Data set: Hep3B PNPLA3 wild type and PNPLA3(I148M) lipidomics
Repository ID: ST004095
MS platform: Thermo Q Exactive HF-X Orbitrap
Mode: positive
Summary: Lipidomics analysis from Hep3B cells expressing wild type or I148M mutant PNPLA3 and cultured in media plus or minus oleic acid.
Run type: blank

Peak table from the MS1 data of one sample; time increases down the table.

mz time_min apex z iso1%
711.6391 22.61 1.1e5 - -
518.3690 22.62 1.2e5 - -
580.5173 22.62 1.0e5 - -
277.9099 22.62 1.0e5 - -
707.0810 22.64 1.8e5 - -
581.4939 22.64 1.5e5 - -
353.2298 22.64 1.3e5 - -
341.2669 22.64 1.2e5 - -
291.2722 22.64 1.2e5 - -
302.7915 22.64 1.2e5 - -
717.6683 22.64 1.1e5 - -
574.5584 22.64 9.8e4 - -
546.5270 22.64 9.6e4 - -
283.2261 22.65 1.8e5 - -
335.2208 22.65 1.6e5 - -
1007.8630 22.65 1.4e5 - -
775.6738 22.65 1.3e5 - -
552.4861 22.65 1.3e5 - -
736.5408 22.65 1.2e5 - -
314.2685 22.65 1.0e5 - -
283.2631 22.67 1.9e5 - -
761.5828 22.67 1.5e5 - -
369.3110 22.67 1.4e5 - -
948.9673 22.67 1.1e5 - -
385.3508 22.67 1.0e5 - -
281.2474 22.68 2.0e5 - -
209.1535 22.68 1.7e5 - -
646.6331 22.68 1.5e5 - -
272.2583 22.68 1.4e5 - -
432.2380 22.68 1.3e5 - -
213.1482 22.68 1.2e5 - -
694.6896 22.68 1.2e5 - -
777.5764 22.68 1.2e5 - -
707.6351 22.68 1.1e5 - -
372.3209 22.70 1.8e5 - -
261.1094 22.70 1.7e5 - -
563.5334 22.70 1.5e5 - -
386.1959 22.70 1.5e5 - -
204.1230 22.70 1.3e5 - -
401.3242 22.70 1.2e5 - -
740.7041 22.71 2.0e5 - -
773.6887 22.71 1.8e5 - -
233.1535 22.71 1.6e5 - -
491.5183 22.71 1.4e5 - -
321.2404 22.71 1.4e5 - -
881.9454 22.71 1.2e5 - -
231.1590 22.73 2.0e5 - -
965.8634 22.73 1.7e5 - -
409.1985 22.73 1.4e5 - -
255.1953 22.73 1.3e5 - -
271.1690 22.73 1.3e5 - -
605.6041 22.73 1.1e5 - -
609.5251 22.74 1.9e5 - -
987.8877 22.74 1.7e5 - -
482.4466 22.74 1.3e5 - -
520.3329 22.74 1.3e5 - -
417.4450 22.74 1.2e5 - -
475.3902 22.74 9.8e4 - -
581.5321 22.76 1.8e5 - -
216.1593 22.76 1.3e5 - -
257.2668 22.76 1.3e5 - -
287.0806 22.76 1.2e5 - -
225.1848 22.77 1.5e5 - -
287.2004 22.77 1.3e5 - -
258.2064 22.77 1.2e5 - -
353.1358 22.77 1.2e5 - -
235.1693 22.77 9.2e4 - -
492.3679 22.79 1.6e5 - -
966.8663 22.79 1.5e5 - -
642.6019 22.79 1.4e5 - -
983.8139 22.79 1.3e5 - -
303.2317 22.79 1.3e5 - -
835.6186 22.79 1.3e5 - -
742.6809 22.79 1.3e5 - -
682.4860 22.79 1.2e5 - -
274.1882 22.80 1.4e5 - -
423.4195 22.80 1.3e5 - -
594.5726 22.82 1.6e5 - -
1021.0986 22.82 1.6e5 - -
355.2824 22.82 1.4e5 - -
389.2510 22.82 1.1e5 - -
816.7181 22.82 1.1e5 - -
443.3343 22.83 1.6e5 - -
566.5429 22.83 1.5e5 - -
464.3570 22.83 1.4e5 - -
246.1699 22.84 1.6e5 - -
505.0438 22.84 1.3e5 - -
711.6396 22.84 1.3e5 - -
278.1595 22.84 1.1e5 - -
801.7261 22.84 1.1e5 - -
994.0711 22.86 1.6e5 - -
938.0087 22.86 1.4e5 - -
261.0656 22.87 1.6e5 - -
658.6518 22.87 1.2e5 - -
248.1238 22.87 1.1e5 - -
745.6883 22.87 1.1e5 - -
288.2532 22.89 1.3e5 - -
300.2896 22.89 1.2e5 - -
369.3110 22.89 1.2e5 - -
212.1363 22.89 1.2e5 - -
